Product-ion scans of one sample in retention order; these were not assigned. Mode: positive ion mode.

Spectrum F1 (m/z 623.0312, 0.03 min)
• peak 623.033 888
• peak 621.433 41
• peak 608.395 42
• peak 559.015 43
• peak 558.016 296
• peak 541.007 263
• peak 540.007 999
• peak 477.990 284
• peak 475.993 228
• peak 457.980 57
• peak 455.988 275
• peak 415.970 163
• peak 413.973 118
• peak 395.961 53
• peak 393.972 133
• peak 373.964 46
• peak 354.941 47
• peak 353.955 88
• peak 351.958 111
• peak 334.927 58
• peak 333.947 55
• peak 331.953 64
• peak 329.957 82
• peak 311.955 50
• peak 289.946 114
• peak 287.945 46
• peak 268.929 56
• peak 245.936 51

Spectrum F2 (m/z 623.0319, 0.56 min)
• peak 623.031 999
• peak 558.017 437
• peak 541.012 189
• peak 540.008 868
• peak 538.020 63
• peak 478.989 87
• peak 477.989 334
• peak 475.996 253
• peak 457.983 128
• peak 456.055 69
• peak 455.986 213
• peak 415.974 162
• peak 414.972 63
• peak 413.979 107
• peak 411.971 67
• peak 393.973 361
• peak 391.977 75
• peak 373.966 142
• peak 354.935 89
• peak 351.959 117
• peak 331.952 133
• peak 309.948 63
• peak 290.938 64
• peak 290.010 75
• peak 289.940 93
• peak 274.940 69
• peak 247.996 71
• peak 204.973 62

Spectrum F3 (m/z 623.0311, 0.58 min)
• peak 623.034 999
• peak 560.028 55
• peak 559.027 73
• peak 558.017 288
• peak 541.009 86
• peak 540.007 707
• peak 478.992 83
• peak 477.987 431
• peak 475.995 127
• peak 457.983 67
• peak 455.987 154
• peak 415.973 103
• peak 413.978 101
• peak 395.967 112
• peak 393.969 153
• peak 391.974 80
• peak 351.958 64
• peak 349.972 58
• peak 333.945 68
• peak 331.959 61
• peak 310.993 47
• peak 291.938 55
• peak 290.924 63
• peak 269.938 71
• peak 248.981 62
• peak 212.914 44
• peak 125.995 95
• peak 99.993 62

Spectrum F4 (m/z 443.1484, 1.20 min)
• peak 340.208 48
• peak 328.148 71
• peak 272.163 45
• peak 245.137 81
• peak 234.071 201
• peak 233.069 999
• peak 232.083 53
• peak 230.113 191
• peak 217.083 54
• peak 213.156 93
• peak 213.088 72
• peak 207.073 52
• peak 206.122 47
• peak 197.124 46
• peak 195.078 68
• peak 190.090 44
• peak 185.163 101
• peak 173.065 50
• peak 168.064 47
• peak 155.085 47
• peak 152.054 46
• peak 141.099 51
• peak 141.064 80
• peak 138.059 61
• peak 114.916 50
• peak 102.054 45
• peak 95.065 49
• peak 45.967 45

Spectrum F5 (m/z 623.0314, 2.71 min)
• peak 623.033 999
• peak 559.023 93
• peak 558.020 364
• peak 541.011 113
• peak 540.006 921
• peak 496.000 86
• peak 477.988 311
• peak 477.008 79
• peak 475.992 269
• peak 457.981 153
• peak 455.986 170
• peak 416.963 92
• peak 415.971 177
• peak 413.973 127
• peak 393.970 188
• peak 354.940 168
• peak 352.948 115
• peak 352.022 76
• peak 351.959 202
• peak 331.957 172
• peak 290.927 95
• peak 289.948 83
• peak 287.951 78
• peak 286.132 99
• peak 269.942 92
• peak 248.979 85
• peak 243.946 83
• peak 171.077 114

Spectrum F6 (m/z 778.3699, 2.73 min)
• peak 778.375 999
• peak 765.045 141
• peak 762.852 128
• peak 714.202 130
• peak 678.768 132
• peak 669.292 132
• peak 624.311 135
• peak 558.255 123
• peak 553.081 123
• peak 496.237 194
• peak 488.738 123
• peak 455.244 139
• peak 454.231 182
• peak 451.227 125
• peak 422.204 119
• peak 369.175 155
• peak 358.174 162
• peak 357.184 173
• peak 336.118 125
• peak 325.152 128
• peak 308.121 123
• peak 265.151 144
• peak 229.125 135
• peak 186.072 119
• peak 185.100 139
• peak 171.104 119
• peak 152.050 132
• peak 104.115 137

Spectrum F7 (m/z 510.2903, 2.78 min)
• peak 506.179 128
• peak 499.155 124
• peak 462.230 122
• peak 389.244 138
• peak 387.094 124
• peak 308.215 132
• peak 301.160 122
• peak 300.156 999
• peak 282.089 132
• peak 279.132 150
• peak 270.104 122
• peak 230.075 156
• peak 220.028 126
• peak 219.147 138
• peak 213.146 120
• peak 211.145 282
• peak 209.093 122
• peak 205.104 136
• peak 204.107 216
• peak 203.102 907
• peak 188.103 146
• peak 185.097 122
• peak 183.150 230
• peak 169.133 138
• peak 153.145 118
• peak 114.074 158
• peak 84.047 156
• peak 70.088 118

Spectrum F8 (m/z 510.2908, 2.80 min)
• peak 416.718 113
• peak 373.119 96
• peak 301.162 116
• peak 300.154 999
• peak 271.075 158
• peak 270.146 119
• peak 248.132 102
• peak 245.113 99
• peak 242.116 115
• peak 226.082 182
• peak 217.115 124
• peak 213.119 158
• peak 211.145 170
• peak 203.102 717
• peak 199.115 116
• peak 199.074 105
• peak 195.113 131
• peak 187.107 161
• peak 183.151 404
• peak 171.080 107
• peak 167.084 104
• peak 161.058 104
• peak 156.912 96
• peak 136.077 102
• peak 130.106 104
• peak 126.055 101
• peak 110.072 116
• peak 106.055 107

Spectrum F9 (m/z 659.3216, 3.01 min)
• peak 659.316 156
• peak 616.192 111
• peak 570.201 108
• peak 543.225 124
• peak 512.105 108
• peak 448.234 118
• peak 423.707 131
• peak 409.068 108
• peak 396.197 122
• peak 395.130 106
• peak 383.220 122
• peak 332.132 113
• peak 317.154 138
• peak 316.151 219
• peak 299.082 161
• peak 265.326 117
• peak 251.110 113
• peak 231.099 999
• peak 215.102 106
• peak 203.097 106
• peak 189.092 127
• peak 187.110 120
• peak 173.046 110
• peak 155.090 122
• peak 138.063 110
• peak 120.081 106
• peak 110.103 110
• peak 86.095 225

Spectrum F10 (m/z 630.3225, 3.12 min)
• peak 630.326 292
• peak 624.038 209
• peak 623.036 353
• peak 622.026 999
• peak 505.240 124
• peak 485.881 135
• peak 473.279 132
• peak 472.207 126
• peak 429.228 130
• peak 391.197 124
• peak 387.207 188
• peak 345.146 133
• peak 310.135 124
• peak 245.125 182
• peak 244.128 577
• peak 228.136 182
• peak 227.170 124
• peak 213.101 130
• peak 203.068 265
• peak 190.093 124
• peak 189.091 128
• peak 177.089 189
• peak 172.088 160
• peak 130.045 123
• peak 120.076 170
• peak 116.068 126
• peak 110.071 126
• peak 95.060 133

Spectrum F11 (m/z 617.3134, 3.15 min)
• peak 588.868 327
• peak 558.013 435
• peak 540.007 546
• peak 506.184 278
• peak 477.991 435
• peak 470.228 287
• peak 358.140 394
• peak 342.169 435
• peak 336.796 282
• peak 331.954 331
• peak 318.136 318
• peak 296.235 300
• peak 259.155 336
• peak 259.094 519
• peak 245.117 309
• peak 241.082 556
• peak 241.026 322
• peak 230.134 269
• peak 228.137 721
• peak 227.104 999
• peak 215.139 591
• peak 201.121 417
• peak 199.108 287
• peak 183.123 269
• peak 158.050 296
• peak 147.071 305
• peak 127.050 354
• peak 112.087 484

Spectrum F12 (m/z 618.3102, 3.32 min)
• peak 558.019 623
• peak 540.006 948
• peak 477.987 325
• peak 475.994 312
• peak 457.982 122
• peak 455.987 124
• peak 433.990 132
• peak 422.950 135
• peak 413.974 220
• peak 393.972 181
• peak 353.972 126
• peak 351.960 193
• peak 343.176 165
• peak 342.165 496
• peak 333.949 122
• peak 329.958 139
• peak 316.152 201
• peak 309.949 126
• peak 287.947 144
• peak 270.003 168
• peak 249.158 405
• peak 244.924 166
• peak 228.109 186
• peak 227.103 999
• peak 204.970 152
• peak 199.107 498
• peak 130.061 163
• peak 77.993 163

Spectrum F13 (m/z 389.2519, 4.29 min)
• peak 389.252 999
• peak 387.226 108
• peak 387.164 98
• peak 357.309 85
• peak 349.184 94
• peak 345.146 117
• peak 341.122 99
• peak 322.187 94
• peak 316.033 92
• peak 313.142 99
• peak 304.177 99
• peak 298.001 85
• peak 295.982 94
• peak 294.974 85
• peak 285.180 85
• peak 284.686 87
• peak 274.107 89
• peak 259.117 108
• peak 234.086 99
• peak 221.055 89
• peak 218.107 98
• peak 197.141 136
• peak 165.071 131
• peak 149.024 115
• peak 145.056 131
• peak 132.997 87
• peak 131.006 140
• peak 130.050 112

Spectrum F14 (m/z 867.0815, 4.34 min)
• peak 823.718 113
• peak 645.021 122
• peak 644.986 105
• peak 644.015 486
• peak 619.215 97
• peak 572.140 111
• peak 559.186 115
• peak 504.289 107
• peak 494.052 95
• peak 465.150 99
• peak 432.162 99
• peak 372.206 97
• peak 363.097 109
• peak 356.161 130
• peak 342.107 101
• peak 328.883 113
• peak 298.008 130
• peak 290.119 95
• peak 286.195 99
• peak 282.033 124
• peak 277.150 117
• peak 258.113 119
• peak 248.070 105
• peak 247.065 225
• peak 246.064 999
• peak 199.181 144
• peak 198.861 138
• peak 183.150 117

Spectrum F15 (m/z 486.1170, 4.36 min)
• peak 484.130 77
• peak 475.132 91
• peak 470.227 133
• peak 422.019 75
• peak 346.063 84
• peak 338.996 97
• peak 331.972 75
• peak 294.084 80
• peak 275.036 82
• peak 267.100 80
• peak 267.071 91
• peak 264.129 101
• peak 264.107 87
• peak 264.043 143
• peak 263.124 104
• peak 263.042 694
• peak 251.075 75
• peak 247.067 353
• peak 246.062 999
• peak 243.079 74
• peak 239.079 74
• peak 205.099 75
• peak 202.115 84
• peak 189.075 94
• peak 188.158 117
• peak 181.167 100
• peak 168.978 81
• peak 149.062 77

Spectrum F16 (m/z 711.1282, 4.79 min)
• peak 571.027 137
• peak 543.022 141
• peak 515.055 131
• peak 506.083 137
• peak 505.073 151
• peak 384.046 214
• peak 317.051 313
• peak 299.080 139
• peak 299.031 513
• peak 296.074 131
• peak 291.027 149
• peak 290.027 129
• peak 282.023 161
• peak 281.026 404
• peak 280.916 164
• peak 274.055 141
• peak 273.057 248
• peak 264.023 131
• peak 263.009 196
• peak 255.044 371
• peak 251.053 131
• peak 237.034 178
• peak 226.069 256
• peak 225.094 157
• peak 225.066 953
• peak 219.024 216
• peak 208.056 242
• peak 207.057 999

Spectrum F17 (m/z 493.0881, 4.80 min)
• peak 477.323 134
• peak 449.127 102
• peak 422.096 105
• peak 409.137 119
• peak 383.096 102
• peak 375.257 130
• peak 295.073 140
• peak 270.091 105
• peak 269.092 132
• peak 269.030 194
• peak 267.201 115
• peak 266.112 161
• peak 265.187 127
• peak 251.913 102
• peak 237.117 102
• peak 233.081 111
• peak 226.071 134
• peak 225.062 272
• peak 209.058 121
• peak 207.054 999
• peak 194.845 113
• peak 180.059 100
• peak 179.061 226
• peak 177.144 102
• peak 171.065 134
• peak 149.021 100
• peak 143.940 115
• peak 123.115 109

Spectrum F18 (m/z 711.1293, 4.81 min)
• peak 545.052 103
• peak 507.236 107
• peak 505.082 212
• peak 487.076 130
• peak 461.091 100
• peak 437.721 110
• peak 436.113 163
• peak 396.043 116
• peak 393.043 102
• peak 385.032 128
• peak 317.109 100
• peak 317.045 424
• peak 300.039 163
• peak 299.033 305
• peak 285.062 114
• peak 281.021 596
• peak 275.142 119
• peak 274.058 100
• peak 273.061 135
• peak 263.014 128
• peak 255.048 177
• peak 255.012 135
• peak 239.895 103
• peak 226.068 188
• peak 225.068 999
• peak 219.020 242
• peak 208.058 107
• peak 207.057 244

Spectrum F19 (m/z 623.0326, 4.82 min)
• peak 623.032 999
• peak 563.335 112
• peak 558.022 409
• peak 540.002 603
• peak 477.991 303
• peak 475.999 290
• peak 455.992 211
• peak 415.008 117
• peak 413.977 208
• peak 413.406 132
• peak 407.743 119
• peak 393.975 131
• peak 391.972 163
• peak 379.370 121
• peak 353.952 203
• peak 351.950 112
• peak 350.951 122
• peak 349.961 132
• peak 333.940 101
• peak 290.931 163
• peak 289.944 101
• peak 269.973 102
• peak 268.978 104
• peak 248.981 101
• peak 245.977 102
• peak 216.118 101
• peak 131.003 104
• peak 44.969 101

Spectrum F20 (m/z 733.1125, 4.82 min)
• peak 528.069 259
• peak 527.062 999
• peak 517.110 149
• peak 516.070 178
• peak 515.072 260
• peak 514.028 126
• peak 509.053 504
• peak 507.052 110
• peak 505.065 121
• peak 504.044 194
• peak 503.040 283
• peak 483.068 204
• peak 459.062 118
• peak 459.047 144
• peak 449.050 131
• peak 435.084 191
• peak 433.083 155
• peak 418.070 200
• peak 406.207 116
• peak 321.019 378
• peak 303.007 250
• peak 286.000 152
• peak 280.293 110
• peak 280.057 110
• peak 252.106 129
• peak 225.067 189
• peak 207.052 183
• peak 201.116 131

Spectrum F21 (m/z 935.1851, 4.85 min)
• peak 923.942 172
• peak 916.350 178
• peak 914.257 170
• peak 709.234 193
• peak 587.196 193
• peak 584.780 259
• peak 522.208 199
• peak 507.091 241
• peak 506.081 351
• peak 505.083 999
• peak 490.062 172
• peak 487.074 595
• peak 484.148 199
• peak 479.100 306
• peak 461.093 223
• peak 459.124 170
• peak 454.082 166
• peak 433.241 172
• peak 395.229 181
• peak 379.180 342
• peak 317.101 166
• peak 299.035 184
• peak 281.169 229
• peak 264.016 166
• peak 256.895 208
• peak 247.084 211
• peak 247.049 440
• peak 216.092 193

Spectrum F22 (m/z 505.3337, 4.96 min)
• peak 505.337 999
• peak 474.192 123
• peak 447.288 136
• peak 396.027 125
• peak 387.094 112
• peak 369.015 107
• peak 324.231 105
• peak 286.198 111
• peak 283.126 123
• peak 247.044 137
• peak 245.089 130
• peak 230.847 109
• peak 226.162 111
• peak 225.066 123
• peak 214.013 114
• peak 209.075 111
• peak 201.099 118
• peak 185.062 107
• peak 183.064 127
• peak 157.925 112
• peak 156.072 109
• peak 145.950 123
• peak 143.092 111
• peak 121.085 168
• peak 120.081 114
• peak 115.021 107
• peak 98.983 105
• peak 88.089 123

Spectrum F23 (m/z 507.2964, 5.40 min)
• peak 469.141 87
• peak 428.236 73
• peak 387.090 82
• peak 371.141 83
• peak 307.037 76
• peak 304.985 67
• peak 301.089 82
• peak 290.119 67
• peak 284.878 77
• peak 268.165 73
• peak 267.153 198
• peak 266.151 999
• peak 265.141 74
• peak 265.096 100
• peak 264.134 163
• peak 263.080 74
• peak 255.151 97
• peak 249.028 74
• peak 245.176 74
• peak 244.168 87
• peak 236.064 90
• peak 216.059 84
• peak 170.117 77
• peak 156.071 67
• peak 155.013 79
• peak 133.103 97
• peak 123.115 76
• peak 91.056 84

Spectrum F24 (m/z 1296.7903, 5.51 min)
• peak 521.333 85
• peak 520.324 452
• peak 519.320 683
• peak 279.150 50
• peak 261.167 186
• peak 260.164 999
• peak 235.893 48
• peak 126.117 40

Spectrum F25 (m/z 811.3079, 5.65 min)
• peak 773.060 57
• peak 770.035 65
• peak 768.403 71
• peak 710.494 54
• peak 672.913 56
• peak 670.239 59
• peak 597.243 62
• peak 550.672 55
• peak 528.125 49
• peak 464.237 68
• peak 429.096 55
• peak 427.136 151
• peak 426.138 320
• peak 425.220 69
• peak 425.135 999
• peak 413.147 55
• peak 410.163 53
• peak 409.163 120
• peak 404.994 58
• peak 396.003 69
• peak 389.193 61
• peak 367.226 51
• peak 359.164 62
• peak 239.091 59
• peak 192.077 59
• peak 149.009 53
• peak 110.076 50
• peak 107.083 61

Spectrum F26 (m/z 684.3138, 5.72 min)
• peak 623.025 102
• peak 622.029 83
• peak 619.012 92
• peak 565.124 94
• peak 519.676 148
• peak 513.275 110
• peak 512.793 85
• peak 500.048 129
• peak 462.068 98
• peak 452.119 85
• peak 430.139 88
• peak 429.232 111
• peak 411.180 96
• peak 410.168 184
• peak 409.160 999
• peak 405.234 119
• peak 378.132 83
• peak 358.129 85
• peak 348.129 85
• peak 323.129 100
• peak 295.271 100
• peak 293.177 92
• peak 258.103 129
• peak 197.096 133
• peak 171.140 108
• peak 147.042 131
• peak 139.081 85
• peak 131.003 144

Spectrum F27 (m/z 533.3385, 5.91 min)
• peak 457.133 46
• peak 427.098 56
• peak 378.975 56
• peak 300.162 45
• peak 289.104 49
• peak 277.162 87
• peak 276.160 627
• peak 275.183 194
• peak 274.179 999
• peak 274.140 58
• peak 274.101 76
• peak 261.170 122
• peak 260.165 806
• peak 260.068 54
• peak 258.184 92
• peak 251.122 46
• peak 243.057 51
• peak 219.984 54
• peak 216.103 49
• peak 211.087 75
• peak 198.990 58
• peak 183.034 47
• peak 175.064 47
• peak 162.053 50
• peak 159.068 49
• peak 152.045 73
• peak 130.999 55
• peak 123.115 59

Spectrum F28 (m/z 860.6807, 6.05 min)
• peak 826.423 116
• peak 758.357 130
• peak 757.574 101
• peak 679.068 110
• peak 675.602 99
• peak 583.799 105
• peak 578.801 121
• peak 577.066 108
• peak 571.349 136
• peak 567.171 99
• peak 528.266 140
• peak 479.391 99
• peak 475.279 105
• peak 454.192 112
• peak 445.364 97
• peak 431.199 108
• peak 335.214 99
• peak 288.193 112
• peak 287.183 400
• peak 286.178 999
• peak 240.122 176
• peak 205.008 134
• peak 186.080 114
• peak 185.189 114
• peak 185.133 112
• peak 182.951 99
• peak 162.925 119
• peak 87.055 123

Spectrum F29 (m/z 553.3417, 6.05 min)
• peak 485.246 57
• peak 437.197 107
• peak 409.124 51
• peak 395.952 47
• peak 356.310 48
• peak 341.052 46
• peak 337.186 43
• peak 287.185 183
• peak 286.217 54
• peak 286.180 999
• peak 276.161 80
• peak 270.185 452
• peak 269.175 79
• peak 268.170 466
• peak 248.737 58
• peak 228.082 47
• peak 195.025 51
• peak 188.936 43
• peak 185.945 46
• peak 172.072 55
• peak 169.027 47
• peak 165.124 45
• peak 164.984 45
• peak 159.076 52
• peak 145.914 47
• peak 129.092 47
• peak 86.036 55
• peak 74.920 54

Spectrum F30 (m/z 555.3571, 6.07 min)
• peak 437.189 43
• peak 287.181 191
• peak 286.180 999
• peak 271.188 220
• peak 270.185 878
• peak 269.173 46
• peak 268.170 132

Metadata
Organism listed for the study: Homo sapiens
MS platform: maXis
Preparation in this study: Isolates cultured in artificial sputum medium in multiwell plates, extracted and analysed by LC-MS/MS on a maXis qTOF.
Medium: artificial sputum medium
Material: culture
Project: CF Strains ASM Media
